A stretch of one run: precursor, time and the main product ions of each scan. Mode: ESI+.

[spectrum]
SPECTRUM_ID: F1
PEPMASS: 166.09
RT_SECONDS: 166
#ProductMz,Int.
162.98,39.7
154.73,33.8
153.04,38.2
149.02,29.4
148.04,34.6
148.01,35.3
147.04,25.0
144.00,38.2
143.48,37.5
142.99,50.0
142.97,49.3
141.54,32.3
141.49,30.9
135.57,25.0
135.43,29.4
134.97,40.4
134.94,37.5
133.98,100.0
128.02,37.5
126.88,27.2
126.01,44.1
125.99,26.5
125.10,37.5
124.97,41.9
122.51,25.0
122.09,27.9
120.08,27.2
120.07,38.2
119.05,44.8
116.93,25.7
115.97,33.1
107.07,33.1
103.06,27.9
97.99,27.2
97.96,43.4
96.14,27.2

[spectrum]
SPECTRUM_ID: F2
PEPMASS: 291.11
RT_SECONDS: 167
#ProductMz,Int.
291.11,100.0
288.66,11.7
281.90,14.0
279.45,13.6
278.11,11.9
275.43,11.7
275.02,13.4
267.07,14.0
267.02,13.2
263.12,73.0
260.09,14.3
255.07,12.8
249.63,12.8
245.11,19.8
242.43,11.7
241.11,12.5
234.09,13.4
225.10,19.4
221.02,13.2
211.03,14.3
205.08,19.2
202.06,13.0
201.01,12.3
193.95,11.9
185.04,14.0
167.06,11.7
165.55,12.8
156.03,12.8
155.01,11.9
139.07,11.5
137.02,14.3
129.02,20.6
121.09,11.5
120.08,17.0
115.01,12.5
100.99,11.5

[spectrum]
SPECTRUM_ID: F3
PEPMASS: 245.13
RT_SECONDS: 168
#ProductMz,Int.
245.13,100.0
237.93,10.2
229.41,10.2
224.58,11.0
221.93,13.6
218.58,10.6
217.13,15.2
216.02,13.6
214.12,10.0
212.56,11.4
209.65,11.6
207.64,10.2
207.14,9.4
205.93,9.4
205.43,10.4
200.11,10.2
197.06,10.2
197.03,10.2
194.95,11.2
192.93,10.8
191.91,12.8
189.14,11.2
185.45,12.6
182.03,10.0
181.92,11.6
178.92,9.8
173.51,10.2
154.07,15.9
132.91,9.4
132.06,12.0
131.00,9.4
126.02,14.8
125.85,10.2
120.08,49.8
112.98,9.4
98.06,12.2

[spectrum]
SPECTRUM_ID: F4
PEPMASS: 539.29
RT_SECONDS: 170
#ProductMz,Int.
539.28,40.8
536.21,43.3
530.21,40.8
528.76,60.0
507.50,65.8
498.98,68.3
481.49,45.8
474.20,53.3
455.67,42.5
446.86,75.8
442.81,43.3
439.91,49.2
437.07,46.7
428.21,45.0
427.16,42.5
414.26,43.3
380.15,40.8
378.11,42.5
363.13,43.3
352.20,40.8
352.15,44.2
349.68,49.2
343.09,43.3
299.55,45.0
263.10,45.8
262.58,45.8
244.01,41.7
241.12,53.3
239.09,40.8
230.15,100.0
229.15,78.3
173.14,49.2
172.40,42.5
120.08,75.0
97.72,42.5
95.01,43.3

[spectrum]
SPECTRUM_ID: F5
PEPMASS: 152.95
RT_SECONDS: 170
#ProductMz,Int.
152.96,25.2
150.98,23.9
139.06,26.6
135.09,5.4
134.94,100.0
130.56,24.8
125.61,31.1
122.05,23.9
119.05,25.2
118.96,23.0
116.93,25.7
114.05,21.2
113.97,40.1
110.00,19.4

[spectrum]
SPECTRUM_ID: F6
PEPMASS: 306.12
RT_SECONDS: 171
#ProductMz,Int.
306.13,74.5
304.28,50.0
304.19,58.9
303.61,51.1
293.65,61.1
291.88,76.7
289.00,54.4
288.43,58.9
288.09,48.9
285.00,48.9
280.11,52.2
271.11,50.0
270.98,53.3
268.93,70.0
260.00,57.8
259.63,65.6
259.08,61.1
249.60,58.9
246.50,54.4
242.92,70.0
240.60,52.2
230.08,50.0
227.90,48.9
221.87,50.0
215.89,51.1
209.00,58.9
198.12,48.9
190.06,55.6
189.05,54.4
182.13,63.3
158.97,67.8
156.95,55.6
152.66,61.1
130.07,51.1
124.04,55.6
120.08,100.0

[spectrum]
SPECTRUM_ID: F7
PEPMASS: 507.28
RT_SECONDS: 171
#ProductMz,Int.
500.89,69.4
498.51,79.1
492.81,83.3
486.05,72.2
485.54,83.3
478.66,68.0
461.54,76.4
455.24,69.4
451.13,93.0
447.24,76.4
441.67,69.4
428.82,68.0
424.10,69.4
421.43,69.4
413.71,76.4
413.13,79.1
394.19,73.6
389.60,91.7
351.21,77.8
342.21,72.2
341.87,72.2
323.58,80.5
314.12,84.7
302.97,72.2
280.18,69.4
261.12,66.7
222.08,83.3
214.12,72.2
201.12,100.0
174.33,66.7
165.21,72.2
143.11,68.0
143.08,73.6
121.09,69.4
109.99,70.8
103.82,70.8

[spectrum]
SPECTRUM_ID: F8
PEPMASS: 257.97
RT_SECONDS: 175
#ProductMz,Int.
258.12,32.1
257.59,31.5
255.06,25.0
252.95,41.3
250.94,23.9
248.95,32.6
248.90,24.5
241.94,22.3
238.13,29.3
236.95,26.1
234.95,100.0
226.48,25.5
224.07,23.9
223.42,26.6
218.94,47.8
217.96,26.1
216.94,38.6
215.92,28.3
215.60,22.3
203.05,38.0
199.93,27.7
198.93,26.1
197.53,25.5
197.06,24.5
194.91,28.3
189.93,26.1
185.14,22.3
182.53,23.9
170.01,31.0
168.19,22.3
157.02,25.0
155.07,28.8
153.07,24.5
131.13,23.4
116.93,22.8
99.07,28.3

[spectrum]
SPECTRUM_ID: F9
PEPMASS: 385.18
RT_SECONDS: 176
#ProductMz,Int.
385.17,79.6
385.15,100.0
376.40,14.8
371.47,14.2
364.91,18.6
364.53,17.7
362.12,15.1
358.47,17.7
354.89,16.3
347.70,14.2
346.24,18.0
344.96,14.5
343.83,20.9
339.60,15.7
336.68,15.1
333.89,17.4
332.77,15.4
325.61,16.6
318.89,19.5
308.91,18.3
307.48,15.1
291.90,15.7
290.90,14.5
283.12,23.3
280.09,16.3
272.11,15.7
267.84,14.8
248.17,14.2
244.87,15.7
227.41,15.4
224.07,14.0
215.47,14.8
212.92,23.8
205.14,14.0
201.45,14.0
181.10,14.5

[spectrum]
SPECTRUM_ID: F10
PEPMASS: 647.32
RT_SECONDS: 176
#ProductMz,Int.
647.33,14.9
644.86,5.8
624.75,5.8
612.21,6.3
587.00,5.8
579.06,6.0
575.77,5.9
572.26,10.4
570.88,6.8
569.41,5.8
567.45,7.6
564.09,6.3
561.80,5.8
560.76,7.4
559.26,6.7
555.25,20.0
554.25,100.0
554.00,7.7
536.23,11.9
520.73,5.6
519.26,6.0
518.30,5.8
486.22,7.6
462.45,6.4
456.31,5.6
455.27,6.8
428.84,7.0
407.20,6.1
393.14,5.8
384.97,5.8
284.52,6.0
207.89,5.9
179.11,5.9
176.51,5.9
170.10,6.1
102.08,7.6

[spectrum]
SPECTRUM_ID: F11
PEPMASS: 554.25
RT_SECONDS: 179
#ProductMz,Int.
554.33,11.8
554.25,100.0
540.47,11.5
538.26,16.3
536.76,15.1
536.23,24.5
527.98,11.5
527.52,11.8
525.78,11.1
522.24,11.1
521.26,11.5
519.21,14.7
518.02,12.7
510.25,11.8
500.22,10.8
494.83,11.5
488.81,10.6
485.21,13.0
470.97,12.0
470.88,11.3
466.89,12.7
447.30,13.0
430.22,10.6
424.67,14.4
413.07,14.9
406.72,12.3
387.85,13.0
374.03,10.8
364.57,13.5
342.39,14.9
303.14,13.9
283.99,11.1
262.92,11.1
237.46,11.8
179.57,11.5
100.99,11.1

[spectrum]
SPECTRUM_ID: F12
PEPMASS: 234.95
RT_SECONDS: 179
#ProductMz,Int.
235.12,27.6
234.95,100.0
231.98,33.7
229.08,30.1
225.07,36.8
224.43,30.1
222.95,40.5
219.57,27.0
217.94,30.7
216.94,60.7
214.09,31.3
213.91,27.0
213.09,33.1
212.09,33.1
211.97,41.1
211.93,34.4
208.08,35.6
207.97,31.9
207.04,28.2
206.03,36.2
203.98,32.5
198.93,57.7
194.96,29.4
194.91,41.1
191.05,27.6
186.09,37.4
173.93,33.7
171.52,27.6
171.04,35.6
159.09,27.0
151.07,33.7
148.93,38.6
135.46,33.1
124.14,29.4
117.96,27.0
116.95,28.8

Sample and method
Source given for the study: Montastraea annularis
Acquired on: maXis
Study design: Microbial isolates associated with the coral Montastraea annularis were profiled by mass spectrometry for molecular networking. The runs include isolate extracts, a media blank and a solvent blank.
Run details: method: maXis
Data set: M annularis microbial community isolates
MassIVE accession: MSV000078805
